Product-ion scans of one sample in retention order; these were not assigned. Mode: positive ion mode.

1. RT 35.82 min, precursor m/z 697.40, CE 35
454.28 (1000) 326.08 (251) 355.29 (182) 354.33 (169) 523.44 (126) 679.31 (117) 680.49 (101) 298.25 (99) 372.23 (87) 244.21 (53)
662.51 (46) 343.23 (46)

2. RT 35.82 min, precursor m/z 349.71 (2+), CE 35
540.33 (1000) 340.86 (708) 523.36 (565) 158.02 (493) 485.33 (310) 541.40 (302) 524.34 (177) 372.35 (84) 486.35 (84) 196.07 (83)
528.39 (74) 212.97 (70) 184.02 (66) 159.10 (56) 326.13 (54) 334.82 (51) 654.44 (48)

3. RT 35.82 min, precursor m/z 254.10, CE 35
208.05 (1000) 235.94 (688) 182.10 (50)

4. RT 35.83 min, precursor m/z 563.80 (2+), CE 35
555.09 (1000) 864.52 (221) 846.54 (138) 263.17 (106) 847.52 (69) 865.57 (55) 499.65 (43) 546.00 (40) 641.47 (40)

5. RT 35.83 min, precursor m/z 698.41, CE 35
483.30 (1000) 529.38 (807) 482.34 (409) 528.47 (341) 530.35 (274) 484.37 (252) 465.28 (101) 455.28 (95) 681.41 (89) 384.22 (67)
456.28 (67) 682.33 (65) 312.18 (56) 383.21 (55) 464.25 (53) 313.25 (49) 454.34 (42) 318.30 (40)

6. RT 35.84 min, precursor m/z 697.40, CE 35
454.32 (1000) 326.13 (231) 355.26 (226) 354.32 (195) 523.44 (126) 680.43 (120) 372.31 (106) 679.37 (99) 298.28 (91) 662.43 (68)
208.03 (45) 437.23 (45) 270.28 (43) 244.21 (40)

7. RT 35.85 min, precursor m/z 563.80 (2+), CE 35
555.08 (1000) 864.50 (218) 846.50 (141) 263.21 (109) 865.51 (63) 641.47 (62) 847.50 (54) 499.55 (47)

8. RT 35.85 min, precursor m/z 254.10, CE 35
208.04 (1000) 235.93 (718) 182.15 (44)

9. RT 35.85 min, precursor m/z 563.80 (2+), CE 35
555.13 (1000) 864.52 (188) 846.54 (107) 263.18 (104) 865.53 (77) 556.02 (61) 847.54 (58) 641.42 (41)

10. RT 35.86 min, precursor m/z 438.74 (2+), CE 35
585.34 (1000) 486.32 (387) 729.54 (360) 292.16 (344) 391.34 (192) 616.37 (176) 586.46 (164) 365.30 (152) 430.06 (123) 730.59 (95)
247.07 (76) 261.21 (62) 147.90 (60) 487.46 (46) 713.54 (44)

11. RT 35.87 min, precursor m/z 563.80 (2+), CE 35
555.06 (1000) 864.55 (210) 846.54 (143) 263.17 (104) 865.59 (72) 847.51 (62)

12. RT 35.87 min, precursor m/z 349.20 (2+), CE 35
540.34 (1000) 523.38 (580) 340.89 (526) 158.11 (492) 485.41 (367) 541.50 (169) 196.14 (98) 524.38 (96) 486.45 (79) 372.20 (75)
327.68 (71) 326.17 (61) 213.09 (59) 185.17 (59) 654.41 (55) 159.01 (49) 184.00 (43)

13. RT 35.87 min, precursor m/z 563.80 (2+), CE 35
555.11 (1000) 864.55 (210) 846.57 (135) 263.16 (102) 555.97 (83) 865.56 (79) 847.58 (66) 499.50 (52) 641.51 (48)

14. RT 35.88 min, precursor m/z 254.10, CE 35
208.02 (1000) 235.93 (709) 182.09 (50)

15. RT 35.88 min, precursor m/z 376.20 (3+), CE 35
364.54 (1000) 378.86 (258) 353.26 (209) 355.02 (198) 442.84 (170) 434.25 (105) 513.24 (96) 263.17 (93) 298.74 (91) 341.29 (75)
321.28 (69) 358.59 (63) 400.20 (61) 224.96 (52) 423.81 (48) 494.39 (46) 366.32 (40)

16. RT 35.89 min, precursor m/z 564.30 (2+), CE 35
555.11 (1000) 864.54 (218) 846.55 (136) 263.12 (93) 555.97 (90) 865.55 (86) 847.63 (75) 641.45 (43) 499.37 (40)

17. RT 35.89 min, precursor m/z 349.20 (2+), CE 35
540.33 (1000) 523.38 (593) 340.88 (557) 158.01 (468) 485.36 (413) 541.50 (163) 524.45 (93) 196.06 (82) 372.23 (81) 213.00 (69)
327.81 (54) 654.52 (53) 183.95 (51) 185.15 (51) 486.50 (44) 334.72 (41)

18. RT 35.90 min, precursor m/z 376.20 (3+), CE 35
364.56 (1000) 353.17 (261) 442.86 (209) 354.98 (207) 378.73 (202) 434.24 (136) 321.27 (133) 298.80 (83) 400.18 (82) 513.32 (80)
263.16 (76) 423.79 (69) 341.36 (69) 494.39 (63) 290.14 (55) 225.07 (54)

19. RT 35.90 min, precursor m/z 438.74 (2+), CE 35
585.34 (1000) 486.33 (417) 292.19 (406) 729.48 (377) 391.29 (244) 616.38 (185) 430.22 (156) 586.47 (145) 730.52 (109) 365.29 (91)
261.20 (84) 247.19 (81) 617.42 (50) 487.35 (46)

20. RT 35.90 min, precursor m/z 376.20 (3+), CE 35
364.65 (1000) 353.20 (255) 443.06 (224) 355.16 (149) 379.02 (146) 434.29 (119) 298.79 (118) 321.38 (106) 513.37 (94) 263.19 (92)
494.41 (81) 341.15 (75) 400.29 (67) 225.02 (65) 369.92 (65) 354.42 (56) 358.72 (55) 423.99 (42)

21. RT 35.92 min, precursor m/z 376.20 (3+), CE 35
364.57 (1000) 353.20 (220) 355.01 (184) 442.78 (180) 378.81 (171) 434.33 (109) 298.73 (90) 341.28 (87) 400.23 (80) 513.33 (76)
321.27 (71) 494.35 (70) 423.78 (61) 263.15 (53) 358.64 (50) 225.08 (41) 546.60 (41)

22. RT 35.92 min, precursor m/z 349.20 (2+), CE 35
540.32 (1000) 523.35 (574) 340.85 (562) 158.06 (524) 485.40 (363) 541.36 (168) 524.37 (117) 372.24 (89) 326.19 (65) 196.09 (63)
213.10 (62) 327.79 (59) 486.39 (54) 334.85 (54) 184.07 (48) 159.01 (42)

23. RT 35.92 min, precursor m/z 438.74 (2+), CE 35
585.38 (1000) 486.33 (396) 292.15 (354) 729.52 (338) 391.29 (170) 586.43 (163) 430.04 (155) 616.41 (153) 365.36 (116) 730.62 (71)
261.20 (69) 247.13 (52) 617.45 (50) 487.30 (43)

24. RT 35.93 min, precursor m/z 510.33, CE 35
213.09 (1000) 312.23 (216) 395.24 (54)

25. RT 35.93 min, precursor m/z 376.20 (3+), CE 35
364.63 (1000) 353.23 (240) 442.96 (220) 355.19 (144) 434.41 (126) 321.45 (117) 341.41 (102) 298.67 (91) 400.24 (88) 263.24 (84)
513.37 (74) 494.37 (73) 379.39 (66) 378.76 (66) 423.79 (59) 225.10 (53) 354.44 (53) 290.27 (47) 358.79 (47)

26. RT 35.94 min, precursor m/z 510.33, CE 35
213.09 (1000) 312.22 (230) 395.29 (59)

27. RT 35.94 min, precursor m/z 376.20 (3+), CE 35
364.67 (1000) 353.20 (214) 443.01 (168) 355.25 (150) 321.37 (124) 379.40 (108) 434.31 (84) 263.14 (81) 298.88 (80) 513.42 (67)
423.86 (63) 400.25 (63) 224.98 (60) 378.79 (59) 354.47 (59) 341.17 (49) 494.33 (49) 358.71 (49)

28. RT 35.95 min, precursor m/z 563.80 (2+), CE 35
555.14 (1000) 864.52 (194) 556.04 (130) 846.52 (108) 865.57 (91) 263.14 (82) 847.60 (57)

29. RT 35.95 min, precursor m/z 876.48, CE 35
486.28 (1000) 729.50 (388) 585.40 (208) 339.18 (60) 858.38 (59) 730.44 (56) 711.54 (46)

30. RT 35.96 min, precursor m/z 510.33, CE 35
213.11 (1000) 312.26 (201) 395.22 (55)

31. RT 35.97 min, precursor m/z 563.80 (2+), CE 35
554.90 (1000) 555.58 (829) 864.49 (332) 846.55 (193) 263.22 (166) 865.56 (151) 847.52 (113) 641.48 (94) 499.52 (79) 481.55 (61)
546.50 (43) 727.52 (41) 442.92 (41)

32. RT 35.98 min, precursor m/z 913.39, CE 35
896.54 (1000) 686.44 (520) 895.64 (506) 617.28 (214) 878.43 (177) 767.51 (146) 785.41 (117) 749.33 (111) 799.38 (100) 540.10 (96)
877.55 (88) 731.31 (67) 666.46 (63) 732.23 (61) 750.38 (60) 522.19 (53) 809.53 (53) 669.20 (53) 704.25 (47) 648.40 (44)
766.87 (43)

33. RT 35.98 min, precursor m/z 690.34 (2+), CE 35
613.86 (1000) 920.20 (877) 651.99 (189) 614.83 (135) 921.31 (128) 793.63 (111) 679.31 (99) 655.59 (85) 608.62 (64) 646.04 (64)
607.89 (63) 671.38 (60) 681.28 (57) 764.57 (57) 552.28 (56) 660.18 (56) 597.61 (55) 672.09 (54) 672.82 (54) 730.29 (53)
640.13 (52) 569.52 (51) 610.95 (46) 678.43 (45) 877.22 (45) 623.37 (45)

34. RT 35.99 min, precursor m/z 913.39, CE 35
896.53 (1000) 686.37 (446) 895.41 (402) 617.35 (257) 878.53 (156) 799.32 (128) 731.68 (91) 785.33 (85) 877.57 (85) 767.55 (83)
540.24 (74) 668.42 (70) 749.46 (70) 648.22 (65) 669.39 (64) 750.37 (47) 732.48 (45) 703.83 (45) 631.32 (45) 704.47 (43)
809.50 (43) 827.26 (42)

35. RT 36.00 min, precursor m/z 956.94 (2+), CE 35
1897.87 (1000) 1811.56 (838) 1841.53 (776) 1895.11 (765) 1873.53 (553) 1907.34 (546) 1896.73 (481) 1867.63 (395) 928.70 (182) 1881.79 (173)
1820.61 (135) 1812.33 (123) 1906.27 (120) 1830.96 (117) 1880.16 (112) 1908.83 (102) 1855.59 (98) 1912.94 (95) 1887.47 (94) 1890.29 (89)
1768.73 (69) 1823.23 (60) 1146.24 (58) 1852.40 (57) 703.02 (49) 997.72 (48) 1839.92 (45) 1894.04 (44) 698.53 (42) 1912.03 (42)
1731.89 (40)

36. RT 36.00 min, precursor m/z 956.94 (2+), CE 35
1893.94 (1000) 1886.47 (858) 1168.55 (826) 1459.59 (652) 811.32 (489) 1330.43 (445) 926.20 (298) 1621.75 (283) 965.60 (273) 584.68 (261)
1875.15 (214) 730.20 (203) 1783.97 (194) 1709.04 (180) 875.86 (168) 665.90 (147) 1891.59 (143) 1146.18 (128) 882.62 (119) 1022.34 (118)
1904.19 (115) 1773.07 (115) 733.88 (114) 1832.07 (108) 802.63 (107) 812.11 (87) 703.37 (82) 495.02 (81) 1000.67 (79) 1796.62 (78)
1913.02 (76) 1862.55 (75) 1890.05 (72) 1856.76 (70) 638.79 (68) 1901.24 (66)

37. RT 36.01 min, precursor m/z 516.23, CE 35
506.79 (1000) 263.21 (915) 477.45 (360) 498.55 (347) 507.85 (292) 491.10 (208) 466.91 (162) 497.10 (146) 441.12 (137) 252.37 (134)
376.73 (128) 264.16 (116) 508.91 (115) 384.56 (112) 380.22 (107) 496.18 (104) 447.03 (102) 456.19 (99) 458.99 (96) 468.89 (94)
472.23 (94) 487.37 (93) 244.08 (91) 459.79 (90) 319.75 (86) 405.97 (81) 461.62 (80) 181.14 (77) 261.32 (77) 484.51 (71)
340.48 (71) 409.90 (70) 362.64 (67) 413.35 (65) 354.56 (64) 301.91 (52)

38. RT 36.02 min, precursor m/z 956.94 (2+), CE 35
811.11 (1000) 1168.61 (852) 1330.56 (815) 965.59 (626) 657.26 (488) 1459.68 (484) 730.25 (428) 1912.32 (345) 1032.31 (208) 1842.68 (194)
292.14 (171) 1888.14 (160) 1681.36 (160) 1852.21 (142) 1621.40 (138) 584.75 (133) 930.01 (132) 1908.45 (128) 1407.54 (126) 838.08 (112)
875.74 (110) 1890.52 (100) 1219.18 (94) 923.34 (92) 1334.15 (91) 935.05 (84) 813.58 (83) 802.32 (79) 511.26 (78) 751.55 (77)
925.35 (75) 1820.84 (74) 1055.17 (71) 495.29 (70) 1049.85 (64) 937.65 (64)

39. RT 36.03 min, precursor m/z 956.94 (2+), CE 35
1890.39 (1000) 1883.22 (974) 1790.31 (721) 1875.14 (480) 1870.10 (463) 1145.13 (351) 1828.40 (349) 1895.25 (274) 1897.79 (227) 811.01 (171)
1887.22 (169) 1909.50 (162) 1854.56 (145) 1913.61 (139) 1861.16 (130) 1902.12 (129) 916.27 (105) 1906.77 (105) 707.78 (105) 1858.10 (103)
1677.48 (102) 1743.08 (96) 1843.61 (93) 1158.25 (90) 1018.13 (86) 896.93 (83) 1868.72 (81) 1159.17 (79) 1202.78 (68) 715.34 (68)
1833.61 (65) 1145.75 (64) 921.30 (63) 1137.93 (62) 654.32 (61) 1819.96 (61)

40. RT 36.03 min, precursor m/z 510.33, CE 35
213.08 (1000) 214.20 (536) 312.16 (169) 313.24 (134) 396.18 (110) 395.24 (45)

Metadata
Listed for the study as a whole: food metagenome, blank sample
Mass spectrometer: LTQ-FT (Thermo Fisher Scientific)
This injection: organism: food metagenome; food: Cheese (Parmesan)
Study: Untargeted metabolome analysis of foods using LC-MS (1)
